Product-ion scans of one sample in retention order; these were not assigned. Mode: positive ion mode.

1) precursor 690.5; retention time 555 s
49.2:8 90.2:10 105.0:8 118.2:8 125.0:8 133.1:8 161.0:10 184.1:100 185.1:12 185.1:8 307.9:12 323.3:8 344.3:8 379.3:8 384.4:8 398.3:8 551.5:8 628.5:9 687.4:9 688.6:10 690.5:15 690.6:8

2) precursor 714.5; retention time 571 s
73.7:7 88.9:9 91.4:8 147.0:24 159.0:8 164.0:9 170.6:9 184.0:8 184.1:100 185.1:8 227.0:8 293.1:9 293.2:7 294.3:7 466.9:9 509.5:10 532.5:8 655.5:35 656.5:12 712.5:12 714.5:11 714.6:14

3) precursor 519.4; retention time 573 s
90.9:5 165.0:4 225.1:4 253.2:5 277.1:4 295.1:14 333.2:4 353.3:4 389.3:4 393.3:5 402.4:5 406.8:4 407.2:46 408.2:12 425.9:5 490.4:4 508.7:5 516.4:7 517.4:10 517.5:6 519.4:100 519.4:4

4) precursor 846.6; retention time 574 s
101.2:23 116.8:27 184.1:74 196.1:21 226.9:21 245.0:21 467.2:22 605.4:23 605.4:38 640.5:24 777.5:21 782.5:100 783.5:50 784.5:23 785.5:26 787.5:73 788.5:42 802.6:32 843.6:24 844.6:38 844.7:23 846.6:69

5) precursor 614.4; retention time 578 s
95.1:7 103.1:7 161.1:6 221.0:7 241.1:6 284.3:6 311.3:18 312.3:9 312.3:10 373.2:6 376.2:8 404.3:7 457.4:6 493.7:6 502.3:23 504.3:7 558.4:9 595.6:6 604.8:7 610.8:7 612.5:6 614.4:100

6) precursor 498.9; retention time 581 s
52.3:34 83.5:43 113.1:31 138.6:34 159.0:100 177.1:38 185.1:34 199.1:31 202.1:33 217.9:35 227.0:47 247.7:37 256.2:33 291.2:36 298.9:33 324.8:33 349.1:30 384.2:38 390.2:30 397.2:33 457.3:31 468.4:34

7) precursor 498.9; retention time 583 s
106.1:13 124.0:20 139.2:19 153.1:19 157.0:20 159.0:75 175.8:21 181.1:15 181.1:16 206.1:22 227.0:100 227.0:19 229.0:19 235.2:16 269.1:16 273.2:15 311.3:17 415.4:15 455.3:18 478.3:15 497.2:30 497.3:17

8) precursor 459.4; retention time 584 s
158.8:6 161.1:39 200.4:51 209.1:50 213.1:30 240.1:33 247.1:32 277.2:27 319.2:29 373.3:27 373.6:29 375.2:21 403.2:42 440.4:38 457.4:50 459.2:28 459.3:54 459.4:100

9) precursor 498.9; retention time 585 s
61.3:27 107.5:21 108.1:22 110.1:26 111.6:30 151.1:28 159.0:100 177.0:20 213.1:25 227.0:74 228.0:23 245.2:24 252.9:24 268.4:23 284.3:23 290.2:20 311.1:20 365.2:26 414.4:23 455.3:21 464.5:20 496.4:19

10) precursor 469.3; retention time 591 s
61.5:4 112.3:26 116.1:43 160.1:20 172.1:40 189.0:36 200.9:35 232.7:4 254.3:43 275.2:26 295.2:42 329.2:92 339.2:21 399.4:32 466.6:33 469.3:100 469.4:18

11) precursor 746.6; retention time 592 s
63.7:4 88.4:4 147.0:6 151.9:5 164.0:8 165.5:5 168.1:9 179.4:5 184.1:100 185.1:15 226.9:6 362.9:5 366.9:4 378.3:6 466.4:5 544.5:4 683.5:7 684.5:6 743.5:7 746.5:10 746.6:5 746.6:5

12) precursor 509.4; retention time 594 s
139.1:17 177.1:19 179.1:15 179.1:18 209.1:17 216.6:15 221.2:16 238.2:24 256.3:21 286.1:16 313.3:17 364.2:16 385.3:16 394.2:16 397.2:45 441.4:17 444.3:15 449.3:27 470.3:18 507.3:30 507.4:18 509.4:100

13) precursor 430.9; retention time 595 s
53.2:21 91.0:25 106.7:30 154.1:28 159.0:100 163.1:25 165.1:29 184.1:22 186.7:39 191.1:22 191.1:28 205.1:26 226.9:23 227.0:38 257.2:20 284.3:32 289.2:25 317.2:20 345.3:29 429.4:26 429.4:28 431.3:24

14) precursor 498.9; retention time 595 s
52.6:33 95.5:21 116.9:24 125.0:24 147.0:23 159.0:100 159.0:29 167.1:29 219.2:29 227.0:66 233.1:28 261.2:25 305.1:32 311.3:25 331.3:40 352.2:21 355.3:24 373.6:22 463.4:28 483.3:23 495.6:23 496.8:25

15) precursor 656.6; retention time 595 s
75.5:23 99.8:21 154.2:22 166.1:26 174.4:20 182.8:20 226.9:40 283.3:23 303.3:23 318.2:22 323.7:20 329.3:24 372.3:25 382.4:26 398.4:29 551.6:24 586.5:31 653.4:33 653.6:21 656.5:28 656.6:100 656.7:30

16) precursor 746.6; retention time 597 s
57.7:7 65.4:8 68.7:6 111.7:6 113.1:8 126.8:7 127.1:6 168.1:10 184.1:100 185.1:14 225.3:8 227.0:11 227.9:6 237.1:6 431.3:6 575.0:6 653.5:8 705.5:6 743.6:7 744.5:9 744.5:12 746.6:10

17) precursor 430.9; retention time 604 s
83.1:27 111.3:28 159.0:100 159.3:17 163.1:25 177.1:22 220.2:29 227.0:91 229.0:23 281.9:24 303.2:19 305.2:30 311.3:30 312.3:24 361.2:25 375.2:27 383.3:18 387.2:26 428.3:32 429.3:21 429.3:38 431.3:31

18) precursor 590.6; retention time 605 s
159.0:7 167.1:6 188.6:7 256.3:10 283.3:77 284.3:23 304.1:7 312.3:9 312.4:6 331.2:6 337.3:7 338.3:6 338.3:100 338.4:6 339.3:7 356.3:10 365.3:8 386.2:7 439.5:7 587.0:6 587.5:8 590.5:16

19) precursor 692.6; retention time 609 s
61.2:7 71.3:6 159.0:5 174.6:5 184.1:100 185.1:16 187.1:6 226.9:12 357.2:5 377.3:6 378.3:5 441.3:6 499.4:5 555.5:5 593.4:6 689.4:5 689.5:11 690.5:9 690.6:7 692.5:14 692.5:8 692.6:6

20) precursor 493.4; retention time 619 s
109.1:9 159.0:8 171.1:10 223.1:11 264.1:7 269.1:15 269.2:8 270.1:12 271.1:7 279.1:9 312.8:12 357.2:11 358.1:10 381.3:100 382.3:29 383.3:7 478.2:8 490.4:8 491.3:13 491.3:12 493.2:7 493.4:59

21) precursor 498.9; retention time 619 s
100.1:5 119.0:5 130.6:6 144.2:6 157.0:5 159.0:45 227.0:100 228.0:5 229.0:7 285.2:6 295.2:6 311.2:6 325.1:5 362.9:6 415.2:5 466.4:6 496.3:12 496.6:6 496.8:6 496.9:7 497.2:10 497.3:5

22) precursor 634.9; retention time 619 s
62.8:7 74.0:7 126.0:7 130.2:8 145.9:8 151.2:7 179.1:14 189.2:7 207.1:7 219.1:7 223.0:9 225.1:10 227.0:100 228.0:10 229.0:7 271.1:7 318.2:7 362.9:7 365.3:10 570.5:7 599.0:7 634.6:23

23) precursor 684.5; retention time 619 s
107.0:43 117.1:47 119.1:86 121.1:43 192.1:46 205.7:42 225.1:84 226.1:44 243.1:89 261.2:58 325.3:71 378.3:47 456.2:43 469.3:49 489.2:44 513.2:44 585.4:46 643.6:47 681.5:53 682.6:100 682.6:50 684.5:68

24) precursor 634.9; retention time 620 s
68.4:9 96.5:9 107.0:9 133.1:8 159.0:44 176.3:9 188.1:9 193.7:13 207.1:11 225.1:31 226.9:100 228.0:13 229.0:11 282.3:9 362.2:15 362.9:13 430.9:10 573.5:9 631.0:9 631.5:11 632.6:9 634.6:56

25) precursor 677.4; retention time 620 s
50.7:22 110.5:19 119.1:16 130.2:16 173.1:16 175.2:16 176.0:17 177.2:17 211.2:16 226.9:28 265.3:17 316.2:23 379.3:25 380.3:18 397.3:41 399.4:17 608.5:25 615.5:21 673.6:16 674.5:26 675.6:23 677.4:100

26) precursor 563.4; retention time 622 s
129.8:10 136.0:11 143.8:10 159.0:28 178.1:11 205.1:13 227.0:100 227.0:11 262.2:11 283.3:29 284.3:26 311.3:15 312.3:11 357.1:10 449.3:11 451.3:26 452.3:13 465.1:12 515.9:11 561.5:10 563.4:24 563.4:51

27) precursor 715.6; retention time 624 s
113.1:33 123.0:26 142.1:25 143.8:25 159.0:24 179.2:24 184.1:64 226.9:66 243.9:25 292.2:27 391.2:25 409.2:26 464.2:25 466.9:25 471.9:24 509.4:27 530.5:29 647.6:61 655.5:100 656.5:92 713.5:29 715.5:56

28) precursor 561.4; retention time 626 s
157.1:25 185.6:27 195.1:27 205.1:25 208.1:28 302.0:26 318.2:26 337.2:24 338.2:29 339.2:27 362.9:31 376.9:26 389.3:31 431.3:25 433.4:32 449.3:78 525.8:27 559.4:44 559.5:38 559.5:39 561.4:24 561.4:100

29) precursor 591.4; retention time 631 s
70.8:10 88.1:9 155.1:9 159.0:9 183.1:12 249.2:10 265.2:10 283.3:34 284.3:19 284.3:9 295.2:9 296.3:9 312.3:16 338.3:100 339.3:15 356.3:14 441.3:10 489.4:11 565.2:9 587.4:12 589.4:17 591.3:13

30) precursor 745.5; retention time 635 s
62.2:9 82.8:10 105.1:11 107.0:13 146.0:10 164.0:19 165.1:12 184.1:100 185.1:10 227.0:10 266.0:10 271.0:10 305.2:12 379.3:13 520.2:11 591.6:10 633.4:10 701.5:16 705.5:13 742.7:12 743.7:10 745.5:44

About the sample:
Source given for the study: Bryozoan and Tunicates
MS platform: maXis
Study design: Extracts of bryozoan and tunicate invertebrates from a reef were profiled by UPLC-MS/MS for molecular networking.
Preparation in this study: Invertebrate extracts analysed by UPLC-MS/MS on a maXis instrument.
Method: UPLC-MS/MS, maXis
Material: invertebrate extract (bryozoan or tunicate)
Dataset: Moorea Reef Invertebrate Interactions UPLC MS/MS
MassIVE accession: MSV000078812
